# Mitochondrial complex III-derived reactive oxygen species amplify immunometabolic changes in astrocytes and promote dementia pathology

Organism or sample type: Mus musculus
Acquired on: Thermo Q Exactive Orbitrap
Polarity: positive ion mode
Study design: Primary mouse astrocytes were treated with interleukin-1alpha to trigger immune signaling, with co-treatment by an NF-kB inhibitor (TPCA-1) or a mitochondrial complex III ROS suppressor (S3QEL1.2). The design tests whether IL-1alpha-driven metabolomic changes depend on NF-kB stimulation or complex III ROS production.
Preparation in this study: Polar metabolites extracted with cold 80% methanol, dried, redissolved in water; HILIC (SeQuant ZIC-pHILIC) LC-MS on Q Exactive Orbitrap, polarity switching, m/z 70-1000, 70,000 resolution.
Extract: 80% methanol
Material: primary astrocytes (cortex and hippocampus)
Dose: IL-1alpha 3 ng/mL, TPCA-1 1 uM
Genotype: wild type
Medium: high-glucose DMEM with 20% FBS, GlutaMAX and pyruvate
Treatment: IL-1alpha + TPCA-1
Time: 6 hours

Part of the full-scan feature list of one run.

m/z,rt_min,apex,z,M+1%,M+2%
147.124,15.80,1.1e5,-,-,-
511.138,15.80,1.1e5,-,-,-
275.207,15.80,8.3e4,-,-,-
101.107,15.80,8.2e4,-,-,-
581.040,15.80,7.7e4,-,-,-
340.189,15.80,6.9e4,-,-,-
461.292,15.80,3.2e4,-,-,-
191.076,15.82,3.4e5,1,10,-
513.129,15.82,1.1e5,-,-,-
435.146,15.82,7.9e4,-,-,-
533.121,15.82,7.3e4,-,-,-
535.111,15.82,4.4e4,-,-,-
230.104,15.82,4.1e4,-,-,-
874.250,15.82,4.1e4,-,-,-
415.152,15.82,4.0e4,-,-,-
422.035,15.84,1.3e5,-,-,-
112.076,15.84,7.4e4,-,-,-
902.017,15.84,4.1e4,-,-,-
150.055,15.84,3.5e4,-,-,-
327.079,15.86,1.0e5,-,-,-
425.014,15.86,6.6e4,-,-,-
291.112,15.86,6.1e4,-,-,-
147.122,15.88,2.1e5,-,-,-
130.092,15.88,8.8e4,-,-,-
329.068,15.88,5.0e4,-,-,-
130.094,15.88,4.3e4,-,-,-
250.037,15.90,8.7e4,-,-,-
94.045,15.90,4.3e4,-,-,-
714.726,15.90,4.0e4,-,-,-
363.045,15.92,4.0e4,-,-,-
268.060,15.92,3.5e4,-,-,-
365.035,15.94,1.5e5,-,-,-
463.012,15.94,1.0e5,-,-,-
251.085,15.94,9.9e4,-,-,-
484.994,15.94,5.9e4,-,-,-
135.055,15.94,5.7e4,-,-,-
311.035,15.94,5.4e4,-,-,-
118.082,15.94,4.8e4,-,-,-
483.003,15.94,4.6e4,-,-,-
446.996,15.94,4.4e4,-,-,-
409.012,15.94,3.9e4,-,-,-
136.021,15.94,3.6e4,-,-,-
504.981,15.96,4.0e4,-,-,-
175.110,15.99,3.1e5,-,-,-
486.982,15.99,3.8e4,-,-,-
387.017,16.01,8.9e4,-,-,-
289.040,16.01,8.6e4,-,-,-
465.000,16.01,3.3e4,-,-,-
901.744,16.01,3.3e4,-,-,-
156.102,16.01,3.2e4,-,-,-
145.097,16.05,3.1e4,-,-,-
226.072,16.07,4.1e4,-,-,-
117.074,16.09,4.0e4,-,-,-
902.289,16.09,3.3e4,-,-,-
70.065,16.11,1.2e5,-,-,-
172.152,16.11,4.5e4,-,-,-
172.097,16.11,4.4e4,-,-,-
202.122,16.11,3.9e4,-,-,-
902.108,16.13,7.4e4,-,-,-
175.097,16.13,7.1e4,-,-,-
126.091,16.13,3.1e4,-,-,-
118.082,16.16,4.2e4,-,-,-
138.091,16.16,4.0e4,-,-,-
184.045,16.18,1.0e5,-,-,-
138.066,16.18,4.0e4,-,-,-
308.217,16.18,3.1e4,-,-,-
902.018,16.20,6.3e4,-,-,-
296.081,16.20,3.7e4,-,-,-
87.078,16.22,3.4e4,-,-,-
70.065,16.24,1.7e5,-,-,-
386.206,16.24,1.7e5,1,16,-
393.041,16.24,1.3e5,-,-,-
73.063,16.24,4.0e4,-,-,-
319.119,16.24,3.8e4,-,-,-
178.122,16.24,3.5e4,-,-,-
567.165,16.24,3.2e4,-,-,-
317.046,16.26,1.3e5,-,-,-
415.036,16.26,9.5e4,-,-,-
415.023,16.26,9.0e4,-,-,-
298.135,16.26,6.9e4,-,-,-
513.000,16.26,6.6e4,-,-,-
142.035,16.26,5.5e4,-,-,-
114.102,16.26,5.1e4,-,-,-
371.199,16.26,4.6e4,-,-,-
491.171,16.26,4.2e4,-,-,-
178.126,16.26,4.2e4,-,-,-
178.108,16.26,3.7e4,-,-,-
589.133,16.26,3.4e4,-,-,-
349.230,16.28,3.4e5,1,15,-
157.108,16.28,9.4e4,-,-,-
295.065,16.28,8.7e4,-,-,-
469.190,16.28,8.2e4,-,-,-
491.018,16.28,8.0e4,-,-,-
181.162,16.28,6.7e4,-,-,-
373.054,16.28,5.5e4,-,-,-
901.927,16.28,4.8e4,-,-,-
437.018,16.28,4.8e4,-,-,-
514.988,16.28,4.5e4,-,-,-
357.074,16.28,4.4e4,-,-,-
185.059,16.28,4.3e4,-,-,-
179.089,16.28,4.0e4,-,-,-
180.074,16.28,3.8e4,-,-,-
447.207,16.28,3.6e4,-,-,-
371.212,16.30,1.7e5,-,-,-
259.190,16.30,5.4e4,-,-,-
511.011,16.30,4.6e4,-,-,-
901.745,16.30,3.6e4,-,-,-
177.122,16.32,4.1e5,-,-,-
219.082,16.32,2.5e5,1,5,-
257.109,16.32,1.6e5,-,-,-
186.185,16.32,5.9e4,-,-,-
195.122,16.32,5.3e4,-,-,-
142.086,16.32,5.2e4,-,-,-
198.098,16.32,3.2e4,-,-,-
399.049,16.32,3.2e4,-,-,-
317.059,16.34,2.2e5,-,-,-
355.085,16.34,1.3e5,-,-,-
279.091,16.34,1.1e5,-,-,-
336.091,16.34,9.4e4,-,-,-
213.074,16.34,8.3e4,-,-,-
264.011,16.34,6.1e4,-,-,-
534.981,16.34,4.2e4,-,-,-
168.123,16.34,4.1e4,-,-,-
469.175,16.34,3.7e4,-,-,-
170.081,16.34,3.7e4,-,-,-
339.041,16.34,3.5e4,-,-,-
131.129,16.34,3.1e4,-,-,-
175.133,16.39,1.2e5,-,-,-
162.034,16.39,9.3e4,-,-,-
175.102,16.39,9.1e4,-,-,-
253.096,16.39,6.1e4,-,-,-
116.143,16.39,5.5e4,-,-,-
373.321,16.39,4.8e4,-,-,-
167.055,16.39,3.7e4,-,-,-
195.122,16.41,4.2e4,-,-,-
536.164,16.41,3.1e4,-,-,-
161.117,16.43,4.9e4,-,-,-
74.096,16.45,1.7e5,-,-,-
265.025,16.51,3.8e4,-,-,-
202.180,16.56,3.6e5,-,-,-
166.086,16.56,3.2e5,-,-,-
171.076,16.56,2.4e5,-,-,-
204.123,16.56,2.0e5,-,-,-
126.066,16.56,1.7e5,-,-,-
126.022,16.56,1.7e5,-,-,-
150.058,16.56,1.5e5,-,-,-
141.066,16.56,1.5e5,-,-,-
161.128,16.56,1.4e5,-,-,-
140.082,16.56,1.3e5,-,-,-
129.066,16.56,1.3e5,-,-,-
117.102,16.56,1.2e5,-,-,-
111.092,16.56,1.2e5,-,-,-
155.081,16.56,1.1e5,-,-,-
145.097,16.56,1.1e5,-,-,-
414.884,16.56,1.1e5,-,-,-
120.102,16.56,1.1e5,-,-,-
127.086,16.56,1.1e5,-,-,-
131.081,16.56,1.1e5,-,-,-
357.933,16.56,1.0e5,-,-,-
508.002,16.56,1.0e5,-,-,-
167.081,16.56,9.8e4,-,-,-
127.050,16.56,9.5e4,-,-,-
153.066,16.56,9.3e4,-,-,-
117.066,16.56,8.6e4,-,-,-
134.045,16.56,8.5e4,-,-,-
120.081,16.56,8.2e4,-,-,-
210.100,16.56,7.0e4,-,-,-
157.097,16.56,6.4e4,-,-,-
133.105,16.56,6.1e4,-,-,-
436.865,16.56,6.1e4,-,-,-
125.107,16.56,6.0e4,-,-,-
159.112,16.56,5.8e4,-,-,-
122.071,16.56,5.7e4,-,-,-
176.139,16.56,5.6e4,-,-,-
106.050,16.56,5.6e4,-,-,-
157.080,16.56,5.4e4,-,-,-
199.107,16.56,5.4e4,-,-,-
168.077,16.56,5.1e4,-,-,-
170.117,16.56,4.5e4,-,-,-
137.082,16.56,4.4e4,-,-,-
157.061,16.56,3.9e4,-,-,-
140.070,16.56,3.8e4,-,-,-
188.128,16.56,3.8e4,-,-,-
140.034,16.56,3.7e4,-,-,-
154.061,16.56,3.6e4,-,-,-
144.113,16.56,3.5e4,-,-,-
115.050,16.56,3.5e4,-,-,-
183.076,16.56,3.4e4,-,-,-
174.112,16.56,3.4e4,-,-,-
125.082,16.56,3.3e4,-,-,-
157.133,16.56,3.3e4,-,-,-
181.097,16.56,3.3e4,-,-,-
143.118,16.56,3.1e4,-,-,-
179.081,16.56,3.1e4,-,-,-
183.974,16.60,1.5e5,-,-,-
190.138,16.60,1.1e5,-,-,-
380.857,16.64,4.6e4,-,-,-
901.836,16.64,4.6e4,-,-,-
240.924,16.66,8.5e4,-,-,-
458.847,16.66,6.2e4,-,-,-
